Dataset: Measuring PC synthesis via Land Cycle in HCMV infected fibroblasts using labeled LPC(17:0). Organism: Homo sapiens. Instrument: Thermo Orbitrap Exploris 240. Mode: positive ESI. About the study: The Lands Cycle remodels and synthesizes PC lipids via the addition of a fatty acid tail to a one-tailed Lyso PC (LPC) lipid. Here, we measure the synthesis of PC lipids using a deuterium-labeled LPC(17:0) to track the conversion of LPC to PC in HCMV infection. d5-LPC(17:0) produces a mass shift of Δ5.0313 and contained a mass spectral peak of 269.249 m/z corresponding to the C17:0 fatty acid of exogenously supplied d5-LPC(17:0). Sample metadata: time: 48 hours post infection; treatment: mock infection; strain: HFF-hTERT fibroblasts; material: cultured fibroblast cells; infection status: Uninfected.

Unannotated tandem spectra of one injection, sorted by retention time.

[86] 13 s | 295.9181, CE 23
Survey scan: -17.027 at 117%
228.9654 100
62.9102 12
81.0933 12
70.0806 11
78.0564 11

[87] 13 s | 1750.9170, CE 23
228.9657 100
380.1286 14
570.6195 14
332.5807 13
327.6200 13
285.8098 13
428.1797 12
223.8185 12
281.0763 12
263.4775 12
177.8407 12
222.2962 12
286.2451 11
357.9702 11

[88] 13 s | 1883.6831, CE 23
1490.1211 100
616.6423 91
441.9429 84
1070.2911 83
296.7201 82
287.7396 77
170.5002 71
213.8614 71
172.5715 71
161.2828 70

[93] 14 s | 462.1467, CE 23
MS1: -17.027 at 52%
228.9622 100
202.0656 100
242.1208 59
338.0950 57
287.1164 57
194.0403 54
381.4405 53
154.9623 52
403.8695 51
415.2527 50
83.1069 47

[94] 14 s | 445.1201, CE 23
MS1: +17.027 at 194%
202.0775 100
51.9554 23
203.0824 23
386.0166 21
210.1599 20
228.9680 20
264.7221 20
295.2805 20
116.1349 18
127.0710 18
330.0003 17

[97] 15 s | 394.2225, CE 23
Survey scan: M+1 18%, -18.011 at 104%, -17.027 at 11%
202.0780 100
228.9622 24
203.0822 18
98.0762 16
193.7940 14

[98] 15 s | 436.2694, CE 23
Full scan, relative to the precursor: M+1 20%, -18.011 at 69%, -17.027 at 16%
202.0779 100
228.9605 20
175.8195 16
159.8895 16
163.0134 15
63.9224 15
342.8330 15

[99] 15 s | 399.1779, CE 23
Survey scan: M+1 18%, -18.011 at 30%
399.1776 100
202.0779 11
228.9646 3
149.9994 2
82.9567 2
54.9528 2

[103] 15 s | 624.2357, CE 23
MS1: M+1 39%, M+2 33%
202.0781 100
228.9645 41
212.1289 23
232.7775 22
208.0714 21
203.0833 21

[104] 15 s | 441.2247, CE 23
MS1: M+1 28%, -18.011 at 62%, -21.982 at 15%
441.2248 100
202.0780 18
203.0817 4
404.4631 4
65.8977 3
231.0857 3
92.1207 3
61.9592 3

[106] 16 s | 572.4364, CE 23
202.0781 100
228.9683 32
188.9081 27
555.4139 26
203.0852 26
362.8258 25

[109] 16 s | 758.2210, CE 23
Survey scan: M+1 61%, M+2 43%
299.0616 100
429.0887 64
503.1074 52
355.0699 45
415.0360 42
359.0296 37
281.0512 36
202.0778 31
341.0190 21
239.0956 19
228.9672 17
167.0560 15
221.0850 14
295.1034 10
225.0433 8
149.0451 7
95.0100 6
239.0811 5
646.2191 5
203.0811 5
